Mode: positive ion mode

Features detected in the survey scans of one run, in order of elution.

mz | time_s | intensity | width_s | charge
634.624 | 921 | 2.9e1 | 4 | -
637.641 | 921 | 2.4e1 | 4 | -
563.533 | 921 | 2.2e1 | 5 | -
619.428 | 921 | 1.3e1 | 5 | -
454.794 | 921 | 1.3e1 | 4 | -
422.368 | 921 | 1.2e1 | 6 | -
141.959 | 922 | 5.2e1 | 9 | -
608.602 | 922 | 3.7e1 | 8 | -
245.881 | 922 | 3.6e1 | 2 | -
646.622 | 922 | 2.5e1 | 4 | -
586.523 | 922 | 2.1e1 | 3 | -
523.485 | 922 | 1.8e1 | 4 | -
112.970 | 922 | 1.6e1 | 8 | -
182.192 | 922 | 1.6e1 | 4 | -
511.488 | 922 | 1.3e1 | 3 | -
468.450 | 922 | 2.4e1 | 4 | -
553.539 | 922 | 1.5e1 | 6 | -
856.528 | 922 | 1.4e1 | 4 | -
492.450 | 922 | 1.4e1 | 4 | -
109.519 | 922 | 1.2e1 | 11 | -
131.531 | 922 | 9.1e0 | 4 | -
142.989 | 923 | 3.7e1 | 7 | -
602.552 | 923 | 3.3e1 | 7 | -
600.532 | 923 | 2.8e1 | 6 | -
630.579 | 923 | 2.5e1 | 5 | -
609.619 | 923 | 2.2e1 | 5 | -
483.453 | 923 | 1.2e1 | 3 | -
456.462 | 923 | 1.2e1 | 5 | -
496.476 | 923 | 2.8e1 | 5 | -
662.649 | 923 | 2.3e1 | 6 | -
117.965 | 923 | 2.2e1 | 5 | -
137.966 | 923 | 1.5e1 | 8 | -
102.507 | 923 | 1.5e1 | 13 | -
524.512 | 924 | 4.1e1 | 11 | -
592.579 | 924 | 3.6e1 | 10 | -
582.597 | 924 | 3.3e1 | 4 | -
453.783 | 924 | 2.9e1 | 3 | -
551.529 | 924 | 2.2e1 | 8 | -
547.493 | 924 | 1.8e1 | 4 | -
649.639 | 924 | 1.4e1 | 5 | -
380.318 | 924 | 1.0e1 | 4 | -
337.276 | 924 | 7.1e0 | 3 | -
536.510 | 924 | 4.4e1 | 16 | -
546.505 | 924 | 2.6e1 | 4 | -
658.637 | 924 | 1.9e1 | 5 | -
530.479 | 924 | 1.7e1 | 5 | -
607.594 | 924 | 1.7e1 | 4 | -
207.014 | 924 | 1.0e1 | 6 | -
183.957 | 924 | 1.0e1 | 8 | -
554.568 | 925 | 3.7e1 | 10 | -
540.548 | 925 | 3.4e1 | 3 | -
638.640 | 925 | 2.5e1 | 3 | -
113.964 | 925 | 2.3e1 | 5 | -
660.635 | 925 | 2.3e1 | 6 | -
549.519 | 925 | 2.2e1 | 15 | -
591.547 | 925 | 2.0e1 | 6 | -
927.217 | 925 | 1.9e1 | 5 | -
492.463 | 925 | 1.5e1 | 3 | -
857.518 | 925 | 1.3e1 | 5 | -
674.656 | 925 | 2.2e1 | 5 | -
494.460 | 925 | 2.1e1 | 4 | -
619.590 | 925 | 2.0e1 | 4 | -
556.469 | 925 | 1.9e1 | 6 | -
102.129 | 925 | 1.7e1 | 6 | -
555.562 | 925 | 1.5e1 | 5 | -
313.266 | 926 | 3.8e1 | 3 | -
526.530 | 926 | 3.7e1 | 4 | -
470.473 | 926 | 1.8e1 | 4 | -
642.611 | 926 | 1.6e1 | 5 | -
136.024 | 926 | 1.5e1 | 16 | -
246.884 | 926 | 1.4e1 | 5 | -
568.563 | 926 | 4.0e1 | 7 | -
302.892 | 926 | 1.8e1 | 6 | -
856.533 | 926 | 1.4e1 | 2 | -
574.518 | 927 | 2.9e1 | 2 | -
672.644 | 927 | 2.6e1 | 5 | -
577.552 | 927 | 2.1e1 | 7 | -
586.516 | 927 | 1.8e1 | 5 | -
715.199 | 927 | 1.8e1 | 6 | -
167.989 | 927 | 1.8e1 | 9 | -
514.531 | 927 | 1.6e1 | 11 | -
112.086 | 927 | 1.6e1 | 6 | -
751.508 | 927 | 1.3e1 | 3 | -
501.370 | 927 | 1.2e1 | 4 | -
481.438 | 927 | 1.0e1 | 6 | -
223.987 | 927 | 4.7e1 | 7 | -
504.454 | 927 | 1.2e1 | 6 | -
526.426 | 927 | 1.2e1 | 4 | -
413.261 | 927 | 1.1e1 | 4 | -
369.297 | 927 | 1.1e1 | 4 | -
645.620 | 927 | 1.1e1 | 5 | -
622.631 | 928 | 4.1e1 | 5 | -
628.579 | 928 | 2.7e1 | 6 | -
678.680 | 928 | 1.7e1 | 2 | -
380.332 | 928 | 1.4e1 | 5 | -
527.540 | 928 | 1.4e1 | 2 | -
548.516 | 928 | 4.3e1 | 10 | -
338.346 | 928 | 3.2e1 | 7 | -
117.957 | 928 | 1.9e1 | 4 | -
604.391 | 928 | 1.5e1 | 3 | -
639.646 | 928 | 1.5e1 | 2 | -
590.552 | 929 | 4.1e1 | 7 | -
537.519 | 929 | 2.1e1 | 9 | -
479.428 | 929 | 1.1e1 | 5 | -
605.420 | 929 | 9.1e0 | 6 | -
553.547 | 930 | 2.5e1 | 5 | -
662.655 | 930 | 2.3e1 | 6 | -
676.648 | 930 | 2.3e1 | 7 | -
244.882 | 930 | 1.6e1 | 5 | -
558.505 | 930 | 1.5e1 | 4 | -
185.991 | 930 | 1.3e1 | 4 | -
109.517 | 930 | 1.1e1 | 4 | -
453.788 | 930 | 3.2e1 | 6 | -
648.643 | 930 | 2.9e1 | 6 | -
600.536 | 930 | 2.4e1 | 9 | -
561.508 | 930 | 2.1e1 | 10 | -
544.480 | 930 | 2.0e1 | 7 | -
480.452 | 930 | 1.9e1 | 6 | -
145.954 | 931 | 4.5e1 | 11 | -
113.968 | 931 | 2.0e1 | 8 | -
480.466 | 931 | 1.7e1 | 5 | -
228.192 | 931 | 8.8e0 | 5 | -
630.592 | 931 | 3.3e1 | 3 | -
638.655 | 931 | 2.9e1 | 4 | -
581.587 | 931 | 2.2e1 | 7 | -
715.191 | 931 | 1.7e1 | 5 | -
556.578 | 931 | 1.7e1 | 4 | -
499.493 | 931 | 1.1e1 | 5 | -
502.433 | 931 | 6.1e0 | 5 | -
562.532 | 932 | 5.1e1 | 7 | -
648.628 | 932 | 2.9e1 | 10 | -
658.626 | 932 | 2.1e1 | 3 | -
530.459 | 932 | 1.3e1 | 5 | -
861.478 | 932 | 1.2e1 | 6 | -
113.515 | 932 | 1.1e1 | 5 | -
927.242 | 932 | 2.4e1 | 6 | -
482.465 | 932 | 2.1e1 | 3 | -
484.481 | 932 | 2.0e1 | 4 | -
555.557 | 932 | 1.9e1 | 5 | -
528.536 | 932 | 1.9e1 | 8 | -
609.342 | 932 | 1.3e1 | 3 | -
109.519 | 932 | 1.2e1 | 7 | -
580.575 | 933 | 4.9e1 | 11 | -
496.475 | 933 | 3.3e1 | 6 | -
538.528 | 933 | 5.0e1 | 23 | -
632.615 | 933 | 3.2e1 | 4 | -
284.907 | 933 | 2.9e1 | 3 | -
532.481 | 933 | 2.4e1 | 10 | -
551.527 | 933 | 2.4e1 | 11 | -
114.014 | 933 | 2.2e1 | 10 | -
100.959 | 933 | 2.1e1 | 8 | -
692.691 | 933 | 2.1e1 | 11 | -
506.462 | 933 | 2.0e1 | 3 | -
856.514 | 933 | 1.7e1 | 7 | -
101.967 | 933 | 1.4e1 | 5 | -
687.651 | 933 | 1.3e1 | 5 | -
646.619 | 934 | 2.8e1 | 5 | -
546.495 | 934 | 2.7e1 | 5 | -
494.467 | 934 | 2.6e1 | 10 | -
663.466 | 934 | 1.3e1 | 8 | -
156.994 | 934 | 1.2e1 | 4 | -
125.976 | 934 | 1.0e1 | 4 | -
502.433 | 934 | 6.1e0 | 5 | -
379.320 | 934 | 6.1e0 | 4 | -
524.517 | 934 | 4.7e1 | 4 | -
635.616 | 934 | 2.5e1 | 7 | -
665.667 | 934 | 1.8e1 | 7 | -
117.961 | 934 | 1.8e1 | 12 | -
492.445 | 934 | 1.3e1 | 4 | -
657.620 | 934 | 1.1e1 | 9 | -
616.581 | 935 | 3.1e1 | 15 | -
560.509 | 935 | 2.8e1 | 10 | -
660.625 | 935 | 2.4e1 | 4 | -
563.529 | 935 | 2.2e1 | 4 | -
586.526 | 935 | 2.2e1 | 7 | -
357.255 | 935 | 1.6e1 | 4 | -
895.391 | 935 | 9.7e0 | 10 | -
720.719 | 935 | 8.1e0 | 4 | -
515.403 | 935 | 8.1e0 | 4 | -
594.584 | 935 | 4.5e1 | 7 | -
606.585 | 935 | 4.5e1 | 3 | -
568.561 | 935 | 4.1e1 | 4 | -
636.647 | 935 | 3.8e1 | 11 | -
537.513 | 935 | 2.8e1 | 7 | -
302.903 | 935 | 1.2e1 | 6 | -
284.915 | 936 | 3.1e1 | 6 | -
453.780 | 936 | 3.0e1 | 13 | -
534.495 | 936 | 4.3e1 | 16 | -
510.503 | 936 | 3.8e1 | 10 | 1
674.664 | 936 | 2.5e1 | 4 | -
556.565 | 936 | 2.4e1 | 4 | -
413.268 | 936 | 2.2e1 | 4 | -
371.282 | 936 | 1.4e1 | 6 | -
146.984 | 937 | 3.3e1 | 23 | -
619.582 | 937 | 1.9e1 | 5 | -
634.617 | 937 | 4.1e1 | 11 | -
512.515 | 937 | 3.0e1 | 5 | -
575.538 | 937 | 2.8e1 | 4 | -
605.580 | 937 | 2.8e1 | 11 | -
674.649 | 937 | 2.8e1 | 6 | -
546.498 | 937 | 2.5e1 | 4 | -
170.094 | 937 | 1.0e1 | 4 | -
592.574 | 938 | 4.5e1 | 5 | -
182.194 | 938 | 2.4e1 | 7 | -
661.628 | 938 | 2.0e1 | 5 | -
112.087 | 938 | 2.0e1 | 9 | -
105.955 | 938 | 8.1e0 | 3 | -
526.536 | 938 | 3.7e1 | 7 | -
591.567 | 938 | 3.1e1 | 6 | -
429.403 | 938 | 2.0e1 | 3 | -
244.892 | 938 | 1.8e1 | 7 | -
758.556 | 938 | 1.1e1 | 4 | -
186.982 | 939 | 4.7e1 | 8 | -
145.957 | 939 | 3.6e1 | 14 | -
660.636 | 939 | 3.1e1 | 8 | -
607.591 | 939 | 2.8e1 | 6 | -
498.499 | 939 | 2.2e1 | 3 | -
507.271 | 939 | 2.1e1 | 6 | -
613.516 | 939 | 1.3e1 | 4 | -
732.731 | 939 | 1.0e1 | 5 | -
140.962 | 939 | 2.6e1 | 4 | -
618.426 | 939 | 1.1e1 | 3 | -
568.585 | 940 | 4.0e1 | 4 | -
522.497 | 940 | 3.3e1 | 3 | -
692.682 | 940 | 1.8e1 | 4 | -
641.613 | 940 | 1.1e1 | 5 | -
137.963 | 940 | 9.1e0 | 5 | -
618.592 | 940 | 4.3e1 | 18 | -
656.612 | 940 | 2.1e1 | 7 | -
609.371 | 940 | 1.2e1 | 3 | -
664.462 | 940 | 8.1e0 | 4 | -
596.606 | 941 | 4.8e1 | 7 | -
188.971 | 941 | 1.1e1 | 6 | -
574.522 | 941 | 3.7e1 | 7 | -
602.549 | 942 | 4.6e1 | 4 | -
606.577 | 942 | 4.6e1 | 4 | -
662.648 | 942 | 3.3e1 | 11 | -
528.548 | 942 | 1.9e1 | 7 | -
100.956 | 942 | 1.5e1 | 10 | -
643.581 | 942 | 1.2e1 | 3 | -
470.473 | 942 | 1.2e1 | 4 | -
125.975 | 942 | 1.1e1 | 5 | -
582.593 | 942 | 4.4e1 | 5 | -
620.602 | 942 | 4.3e1 | 7 | -
624.634 | 942 | 3.6e1 | 4 | -
508.484 | 942 | 3.6e1 | 17 | -
650.648 | 942 | 3.2e1 | 5 | -
401.290 | 942 | 2.4e1 | 6 | -
577.553 | 942 | 2.4e1 | 5 | -
702.690 | 942 | 1.9e1 | 3 | -
561.522 | 942 | 1.8e1 | 4 | -
928.221 | 942 | 1.2e1 | 4 | -
137.965 | 942 | 1.0e1 | 6 | -
623.385 | 942 | 1.0e1 | 4 | -
284.911 | 943 | 3.1e1 | 5 | -
114.019 | 943 | 2.1e1 | 11 | -
679.693 | 943 | 1.7e1 | 3 | -
102.507 | 943 | 8.9e0 | 5 | -
594.580 | 943 | 4.9e1 | 4 | -
223.987 | 943 | 4.6e1 | 10 | -
582.583 | 943 | 4.0e1 | 5 | -
429.401 | 943 | 3.1e1 | 2 | -
484.399 | 943 | 2.5e1 | 4 | -
619.596 | 943 | 2.4e1 | 12 | -
357.255 | 943 | 2.0e1 | 5 | -
140.957 | 943 | 1.9e1 | 5 | -
677.683 | 943 | 1.7e1 | 4 | -
544.487 | 943 | 1.7e1 | 4 | -
163.994 | 943 | 7.6e0 | 5 | -
554.565 | 944 | 4.6e1 | 7 | -
646.622 | 944 | 3.6e1 | 4 | 1
591.558 | 944 | 3.1e1 | 6 | -
572.520 | 944 | 2.7e1 | 3 | -
690.681 | 944 | 2.3e1 | 4 | -
637.630 | 944 | 2.2e1 | 5 | -
541.534 | 944 | 2.2e1 | 4 | -
542.460 | 944 | 1.4e1 | 4 | -
670.616 | 944 | 2.6e1 | 9 | -
136.017 | 944 | 1.7e1 | 4 | -
588.550 | 945 | 4.6e1 | 4 | -
618.584 | 945 | 4.2e1 | 4 | -
658.617 | 945 | 3.6e1 | 7 | -
532.468 | 945 | 2.8e1 | 3 | -
525.519 | 945 | 2.4e1 | 8 | -
561.507 | 945 | 2.2e1 | 3 | -
652.659 | 945 | 2.2e1 | 4 | -
665.663 | 945 | 2.0e1 | 3 | -
542.552 | 945 | 1.8e1 | 4 | -
101.963 | 945 | 1.0e1 | 7 | -
604.573 | 945 | 5.1e1 | 21 | -
610.614 | 945 | 3.8e1 | 13 | -
630.592 | 945 | 3.1e1 | 4 | -
598.629 | 945 | 1.9e1 | 6 | -
601.541 | 945 | 1.8e1 | 7 | -
457.342 | 945 | 1.6e1 | 3 | -
862.459 | 945 | 1.5e1 | 5 | -
138.978 | 945 | 1.5e1 | 6 | -
644.598 | 946 | 3.5e1 | 6 | -
546.498 | 946 | 2.8e1 | 5 | -
541.549 | 946 | 2.1e1 | 12 | -
113.970 | 946 | 1.9e1 | 4 | -
622.627 | 946 | 3.8e1 | 7 | -
535.498 | 946 | 2.1e1 | 5 | -
663.667 | 946 | 1.9e1 | 6 | -
671.631 | 946 | 1.4e1 | 5 | -
596.598 | 947 | 4.4e1 | 7 | -
588.541 | 947 | 4.2e1 | 16 | 1
633.617 | 947 | 2.3e1 | 5 | -
597.610 | 947 | 2.0e1 | 5 | -
700.664 | 947 | 1.7e1 | 3 | -
105.956 | 947 | 1.2e1 | 4 | -
114.014 | 947 | 1.1e1 | 4 | -
568.575 | 947 | 5.0e1 | 4 | -
636.632 | 947 | 4.5e1 | 23 | -
512.508 | 947 | 3.6e1 | 8 | -
676.663 | 947 | 3.4e1 | 8 | -
115.966 | 947 | 2.6e1 | 13 | -
561.497 | 947 | 2.3e1 | 4 | -
532.482 | 947 | 2.2e1 | 5 | -
101.008 | 947 | 2.2e1 | 5 | -
654.660 | 947 | 1.4e1 | 3 | -
109.519 | 947 | 1.2e1 | 5 | -
646.614 | 948 | 3.8e1 | 4 | -
577.543 | 948 | 3.3e1 | 7 | -
553.540 | 948 | 3.1e1 | 9 | -
690.681 | 948 | 2.4e1 | 6 | -
861.475 | 948 | 2.0e1 | 8 | -
680.695 | 948 | 1.6e1 | 5 | -
471.229 | 948 | 1.1e1 | 3 | -
857.550 | 948 | 1.0e1 | 5 | -
562.536 | 948 | 4.5e1 | 3 | -
496.476 | 948 | 2.9e1 | 9 | -
664.666 | 948 | 2.8e1 | 3 | -
549.519 | 948 | 2.0e1 | 2 | -
101.507 | 948 | 2.0e1 | 16 | -
624.632 | 949 | 3.7e1 | 4 | -
563.533 | 949 | 2.8e1 | 6 | -
688.668 | 949 | 2.5e1 | 3 | -
573.509 | 949 | 1.9e1 | 4 | -
102.130 | 949 | 1.5e1 | 3 | -
626.656 | 949 | 1.4e1 | 4 | -
510.484 | 949 | 3.9e1 | 4 | -
506.463 | 949 | 2.6e1 | 8 | -
714.677 | 949 | 1.7e1 | 8 | -
728.674 | 949 | 8.3e0 | 4 | -
648.642 | 950 | 4.0e1 | 5 | -
660.626 | 950 | 3.5e1 | 10 | -
494.458 | 950 | 2.6e1 | 7 | -
637.630 | 950 | 2.3e1 | 5 | -
677.655 | 950 | 1.6e1 | 4 | -
514.529 | 950 | 1.4e1 | 7 | -
699.660 | 950 | 1.3e1 | 4 | -
560.512 | 950 | 3.7e1 | 12 | -
245.880 | 950 | 2.1e1 | 6 | -
927.231 | 950 | 2.0e1 | 5 | -
597.624 | 950 | 1.7e1 | 4 | -
632.600 | 951 | 4.5e1 | 17 | -
186.982 | 951 | 3.7e1 | 5 | -
593.571 | 951 | 3.1e1 | 5 | -
537.511 | 951 | 2.6e1 | 2 | -
520.482 | 951 | 2.6e1 | 6 | -
354.189 | 951 | 2.3e1 | 4 | -
665.654 | 951 | 2.2e1 | 6 | -
565.544 | 951 | 3.9e1 | 13 | -
510.497 | 951 | 3.7e1 | 5 | -
570.592 | 951 | 2.7e1 | 4 | -
601.536 | 951 | 2.5e1 | 5 | -
473.350 | 951 | 1.8e1 | 7 | -
380.333 | 951 | 1.5e1 | 6 | -
529.363 | 951 | 1.5e1 | 3 | -
470.460 | 951 | 1.0e1 | 4 | -
102.088 | 951 | 1.0e1 | 6 | -
407.328 | 952 | 3.1e1 | 4 | -
512.516 | 952 | 3.1e1 | 3 | -
539.529 | 952 | 2.3e1 | 3 | -
535.485 | 952 | 2.2e1 | 4 | -
661.618 | 952 | 1.7e1 | 8 | -
513.509 | 952 | 1.1e1 | 5 | -
524.510 | 952 | 4.7e1 | 16 | 1
561.513 | 952 | 3.0e1 | 8 | -
357.256 | 952 | 2.3e1 | 4 | -
631.612 | 952 | 2.0e1 | 5 | -
597.600 | 952 | 1.9e1 | 4 | -
495.473 | 952 | 1.5e1 | 5 | -
705.539 | 952 | 9.1e0 | 5 | -
632.611 | 953 | 4.8e1 | 4 | -
562.530 | 953 | 4.7e1 | 4 | -
602.569 | 953 | 4.2e1 | 5 | -
616.582 | 953 | 3.9e1 | 6 | -
652.647 | 953 | 3.4e1 | 3 | -
678.674 | 953 | 3.0e1 | 12 | -
533.469 | 953 | 2.5e1 | 5 | -
558.505 | 953 | 2.3e1 | 4 | -
758.520 | 953 | 1.8e1 | 4 | -
795.519 | 953 | 1.4e1 | 3 | -
751.519 | 953 | 1.3e1 | 4 | -
140.997 | 953 | 4.7e1 | 10 | -
399.311 | 953 | 1.5e1 | 6 | -
105.954 | 953 | 1.2e1 | 4 | -
540.549 | 954 | 4.3e1 | 14 | -
